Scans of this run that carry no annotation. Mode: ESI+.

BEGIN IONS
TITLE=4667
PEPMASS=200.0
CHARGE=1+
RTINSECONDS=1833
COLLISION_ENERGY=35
117.1 2
158.9 100
182.2 5
END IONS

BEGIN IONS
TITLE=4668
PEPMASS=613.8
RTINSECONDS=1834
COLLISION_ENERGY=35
223.1 19
243.7 43
373.3 47
567.0 24
568.0 58
569.0 30
571.8 56
573.2 100
584.7 68
END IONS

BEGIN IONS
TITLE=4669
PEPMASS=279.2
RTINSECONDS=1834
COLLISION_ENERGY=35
149.4 6
167.2 4
204.8 100
209.3 8
238.4 5
260.7 17
264.3 13
END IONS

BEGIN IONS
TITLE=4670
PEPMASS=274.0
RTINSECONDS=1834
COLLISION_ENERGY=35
97.0 40
137.3 14
161.9 26
190.4 8
197.2 8
214.8 13
228.7 10
230.1 13
233.0 19
249.7 15
251.0 22
255.6 15
257.1 100
258.3 22
END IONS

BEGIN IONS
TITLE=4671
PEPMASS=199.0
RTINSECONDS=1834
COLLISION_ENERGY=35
68.1 16
79.0 21
80.9 21
82.9 54
95.1 49
96.0 16
97.0 30
98.4 15
107.1 31
111.1 28
112.1 20
121.0 14
136.9 33
156.7 31
158.0 100
163.1 50
180.5 16
181.3 19
END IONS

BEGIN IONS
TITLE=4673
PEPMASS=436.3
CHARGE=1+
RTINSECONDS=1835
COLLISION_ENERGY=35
240.1 3
278.8 5
323.0 2
391.1 100
408.1 3
END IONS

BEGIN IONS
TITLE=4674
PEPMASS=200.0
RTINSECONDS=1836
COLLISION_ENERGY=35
86.7 3
96.8 3
140.2 4
147.1 2
158.9 100
182.0 4
END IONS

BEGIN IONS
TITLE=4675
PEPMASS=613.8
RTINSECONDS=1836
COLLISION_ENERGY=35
436.6 43
520.1 19
568.9 19
578.0 6
584.3 18
592.8 100
END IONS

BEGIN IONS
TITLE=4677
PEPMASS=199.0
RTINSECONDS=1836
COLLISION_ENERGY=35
67.1 10
69.0 15
82.9 34
88.3 20
93.0 10
94.9 12
97.0 29
107.2 29
108.0 14
110.9 37
114.2 14
121.2 18
128.1 24
136.0 11
157.9 100
162.9 19
180.1 15
181.1 52
END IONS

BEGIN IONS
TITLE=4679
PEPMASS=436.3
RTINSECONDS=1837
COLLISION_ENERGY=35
211.3 3
362.9 3
391.1 100
394.6 3
405.1 5
413.0 4
419.4 11
END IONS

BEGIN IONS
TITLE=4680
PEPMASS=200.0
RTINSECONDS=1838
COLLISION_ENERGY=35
70.0 2
85.0 3
100.0 6
107.9 2
139.0 4
158.8 100
182.3 3
END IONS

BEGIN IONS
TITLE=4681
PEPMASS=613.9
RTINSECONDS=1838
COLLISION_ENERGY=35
526.1 100
END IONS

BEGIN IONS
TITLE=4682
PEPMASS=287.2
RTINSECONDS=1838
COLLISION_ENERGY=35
191.1 69
199.2 100
218.3 82
227.1 63
259.5 41
END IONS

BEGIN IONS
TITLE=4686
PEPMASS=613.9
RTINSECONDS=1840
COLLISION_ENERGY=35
189.0 16
550.9 10
569.4 19
612.1 100
END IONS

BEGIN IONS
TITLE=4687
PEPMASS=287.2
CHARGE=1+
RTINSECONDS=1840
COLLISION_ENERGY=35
125.0 81
177.2 97
181.0 31
199.0 89
217.3 42
223.1 100
240.9 44
269.1 43
END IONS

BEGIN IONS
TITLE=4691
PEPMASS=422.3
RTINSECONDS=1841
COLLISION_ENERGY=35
315.2 2
340.2 6
354.0 5
376.1 8
377.4 8
380.1 3
391.2 100
394.4 4
404.0 3
405.2 4
408.5 12
413.0 2
END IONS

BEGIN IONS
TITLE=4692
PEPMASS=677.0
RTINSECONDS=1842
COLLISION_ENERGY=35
273.8 100
328.9 44
531.3 32
586.7 61
660.6 71
676.6 66
END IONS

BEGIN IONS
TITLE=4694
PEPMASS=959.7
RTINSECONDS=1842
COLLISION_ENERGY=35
377.6 12
718.9 24
846.4 21
894.1 11
915.1 22
934.3 100
END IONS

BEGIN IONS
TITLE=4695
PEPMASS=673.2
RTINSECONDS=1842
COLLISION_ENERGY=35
265.8 100
654.9 100
END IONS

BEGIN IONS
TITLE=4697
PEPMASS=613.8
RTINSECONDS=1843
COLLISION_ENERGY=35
210.6 52
300.8 39
571.0 24
576.0 100
596.3 67
597.3 69
END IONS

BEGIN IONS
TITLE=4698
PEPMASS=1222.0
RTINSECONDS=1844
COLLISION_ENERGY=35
878.0 100
978.2 21
990.1 89
1221.8 41
END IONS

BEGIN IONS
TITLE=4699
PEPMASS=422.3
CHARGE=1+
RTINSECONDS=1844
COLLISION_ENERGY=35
369.9 26
385.6 9
391.2 100
394.4 4
399.8 10
END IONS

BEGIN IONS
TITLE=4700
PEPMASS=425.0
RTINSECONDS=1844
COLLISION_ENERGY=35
114.0 55
149.8 60
268.0 70
281.5 25
321.8 68
367.5 60
369.2 48
379.5 50
385.0 52
392.4 23
393.1 25
407.2 100
END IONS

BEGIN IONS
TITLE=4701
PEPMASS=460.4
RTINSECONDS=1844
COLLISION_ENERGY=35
196.7 21
414.2 47
419.1 100
419.7 17
439.7 27
442.0 19
443.1 53
END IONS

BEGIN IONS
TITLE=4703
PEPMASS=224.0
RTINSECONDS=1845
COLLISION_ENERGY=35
96.9 2
106.2 2
151.9 8
176.5 3
177.9 8
182.9 100
193.2 2
200.8 14
203.0 4
206.0 7
207.2 53
208.2 7
END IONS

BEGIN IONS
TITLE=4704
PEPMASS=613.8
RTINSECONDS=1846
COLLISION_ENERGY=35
557.8 72
572.9 100
END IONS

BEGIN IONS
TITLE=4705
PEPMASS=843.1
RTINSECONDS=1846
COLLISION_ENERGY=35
226.4 40
755.7 11
779.6 28
783.0 32
784.5 34
807.5 100
828.8 33
834.1 36
END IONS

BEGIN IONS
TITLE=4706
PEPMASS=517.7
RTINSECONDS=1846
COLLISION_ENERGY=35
233.1 100
260.1 28
453.1 21
END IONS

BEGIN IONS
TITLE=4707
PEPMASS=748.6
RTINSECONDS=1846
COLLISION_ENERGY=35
425.7 100
748.6 17
END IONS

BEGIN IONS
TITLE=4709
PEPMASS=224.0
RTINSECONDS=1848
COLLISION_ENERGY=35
162.2 7
176.8 4
177.7 4
180.0 3
181.0 5
181.8 2
183.0 100
193.1 3
196.0 2
200.9 21
206.4 18
207.2 29
END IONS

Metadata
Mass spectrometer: LTQ-FT (Thermo Fisher Scientific)
This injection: a blank or control run
Data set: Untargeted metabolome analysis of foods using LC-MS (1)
